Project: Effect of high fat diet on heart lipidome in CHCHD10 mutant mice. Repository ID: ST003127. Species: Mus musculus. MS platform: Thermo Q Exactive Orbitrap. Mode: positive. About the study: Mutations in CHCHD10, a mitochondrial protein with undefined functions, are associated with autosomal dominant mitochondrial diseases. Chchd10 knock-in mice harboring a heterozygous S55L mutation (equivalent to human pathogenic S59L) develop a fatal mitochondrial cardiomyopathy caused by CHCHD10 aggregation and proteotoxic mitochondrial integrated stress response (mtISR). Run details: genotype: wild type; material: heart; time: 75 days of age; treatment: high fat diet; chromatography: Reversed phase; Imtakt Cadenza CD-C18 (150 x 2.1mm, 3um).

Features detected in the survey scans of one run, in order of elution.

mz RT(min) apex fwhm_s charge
919.8500 27.39 4.6e5 4 -
862.7856 27.39 4.1e5 4 -
889.8039 27.39 3.7e5 6 -
812.6548 27.39 3.5e5 4 -
827.7095 27.39 3.3e5 5 1
927.7680 27.39 3.2e5 13 -
575.5029 27.39 3.0e5 4 -
851.7090 27.39 2.9e5 5 1
393.2973 27.41 5.9e5 16 1
993.9519 27.41 4.6e5 7 1
447.9039 27.41 3.2e5 11 -
583.8794 27.41 2.8e5 9 -
430.9137 27.43 8.3e5 10 -
498.9013 27.43 6.2e5 9 -
362.9261 27.43 5.9e5 11 -
395.4107 27.43 5.6e5 10 1
566.8889 27.43 5.5e5 7 -
702.8635 27.43 5.2e5 9 -
634.8761 27.43 4.2e5 7 -
770.8507 27.43 3.6e5 7 -
838.8389 27.43 3.3e5 6 -
497.4796 27.45 7.7e5 10 2
331.9887 27.45 6.3e5 10 3
608.8767 27.48 3.2e5 10 -
409.2712 27.50 3.8e5 10 1
897.7294 27.52 2.8e6 10 1
895.7139 27.52 2.4e6 10 1
925.7583 27.52 1.3e6 13 1
871.7140 27.52 1.3e6 9 1
932.5096 27.52 5.7e5 12 -
877.7252 27.52 3.5e5 11 1
1164.1326 27.52 3.5e5 12 -
935.3073 27.52 3.5e5 12 1
1116.7478 27.52 3.4e5 10 -
1168.3817 27.52 3.3e5 13 1
903.7414 27.52 3.2e5 6 1
776.4253 27.52 3.1e5 10 1
876.7994 27.54 6.8e6 10 1
874.7843 27.54 5.6e6 10 1
902.8150 27.54 5.6e6 10 1
900.7996 27.54 4.0e6 10 1
850.7838 27.54 2.9e6 10 1
848.7686 27.54 2.7e6 10 1
923.7446 27.54 2.2e6 7 1
921.7292 27.54 1.7e6 7 1
872.7689 27.54 1.6e6 10 1
898.7843 27.54 1.5e6 10 1
931.9083 27.54 1.4e6 12 1
932.1086 27.54 1.2e6 12 -
931.7075 27.54 1.2e6 12 1
1164.6340 27.54 1.1e6 12 1
869.6981 27.54 1.1e6 11 1
879.7403 27.54 1.0e6 11 1
846.7529 27.54 1.0e6 10 1
776.7586 27.54 9.2e5 10 2
932.3092 27.54 7.7e5 15 -
905.7568 27.54 7.6e5 11 1
1165.1355 27.54 7.5e5 12 -
893.6982 27.54 7.2e5 9 1
919.7137 27.54 6.8e5 10 1
822.7529 27.54 6.7e5 10 1
908.7741 27.54 6.4e5 11 -
777.0928 27.54 5.4e5 12 -
929.8318 27.54 5.0e5 10 -
853.7241 27.54 4.7e5 11 1
820.7372 27.54 4.7e5 10 -
779.4242 27.54 4.0e5 7 2
1121.1747 27.54 3.9e5 7 1
927.8166 27.54 3.7e5 10 -
926.8143 27.54 3.7e5 12 -
1116.8902 27.54 3.5e5 10 -
896.7686 27.54 3.5e5 10 1
867.6829 27.54 3.4e5 10 1
1118.8910 27.54 3.3e5 12 -
1116.4630 27.54 3.0e5 9 -
768.5528 27.56 2.8e6 6 1
792.5523 27.56 2.4e6 7 1
744.5531 27.56 1.6e6 9 1
838.6292 27.56 1.4e6 6 1
787.6665 27.56 8.9e5 7 1
776.5575 27.56 8.4e5 6 1
1164.3832 27.56 8.1e5 15 2
776.5917 27.56 6.7e5 10 3
790.5726 27.56 6.0e5 6 1
752.5577 27.56 5.9e5 6 1
753.6135 27.56 5.5e5 6 1
848.5536 27.56 5.2e5 5 1
856.5800 27.56 5.0e5 6 1
627.5343 27.56 5.0e5 6 1
790.5360 27.56 5.0e5 6 1
1168.6325 27.56 4.5e5 11 1
601.5189 27.56 4.4e5 9 -
931.5067 27.56 4.2e5 12 -
815.6962 27.56 4.0e5 7 1
794.6036 27.56 3.8e5 6 -
744.5887 27.56 3.7e5 6 1
836.5455 27.56 3.7e5 9 1
824.5499 27.56 3.7e5 5 -
1119.0340 27.56 3.6e5 13 -
935.5074 27.56 3.5e5 12 1
1119.1756 27.56 3.5e5 9 -
724.5264 27.56 3.4e5 7 1
796.5824 27.56 3.4e5 6 1
1114.6058 27.56 3.4e5 9 -
934.9082 27.56 3.4e5 12 1
577.5187 27.56 3.3e5 9 -
802.5939 27.56 3.2e5 6 1
603.5345 27.56 3.0e5 9 -
1116.6025 27.56 2.9e5 9 -
1118.6042 27.56 2.8e5 9 1
801.6830 27.56 2.8e5 7 1
784.5832 27.58 5.0e6 6 1
808.5813 27.58 4.1e6 6 1
734.5684 27.58 3.1e6 6 1
832.5820 27.58 1.9e6 6 1
731.6051 27.58 1.5e6 6 1
703.5739 27.58 1.3e6 6 1
830.5679 27.58 1.3e6 6 1
748.5264 27.58 1.0e6 6 1
759.6354 27.58 9.6e5 6 1
766.5363 27.58 7.3e5 6 1
813.6852 27.58 7.2e5 6 1
599.5028 27.58 7.0e5 11 1
792.5885 27.58 6.8e5 6 1
764.5217 27.58 5.6e5 6 1
766.5735 27.58 5.3e5 6 1
904.5889 27.58 4.9e5 6 1
750.5403 27.58 4.8e5 6 1
935.1072 27.58 4.7e5 13 1
774.5398 27.58 4.2e5 6 1
785.6476 27.58 4.0e5 6 -
780.5517 27.58 3.8e5 6 1
742.5368 27.58 3.8e5 6 1
513.5369 27.58 3.7e5 5 -
804.5512 27.58 3.6e5 6 1
757.6207 27.58 3.3e5 6 1
812.6546 27.58 3.3e5 11 -
756.5519 27.58 3.2e5 6 1
811.6664 27.58 3.2e5 7 -
772.5834 27.58 3.1e5 7 1
732.5541 27.58 3.0e5 5 -
740.5219 27.58 2.9e5 6 -
828.5472 27.58 2.9e5 7 1
638.5714 27.58 2.8e5 10 1
524.3708 27.60 4.2e5 10 -
1168.8846 27.60 4.0e5 11 -
935.7074 27.60 3.0e5 10 1
1118.7469 27.60 2.9e5 15 -
930.8460 27.62 5.9e5 11 1
928.8303 27.62 5.3e5 11 -
924.7989 27.62 3.1e5 10 -
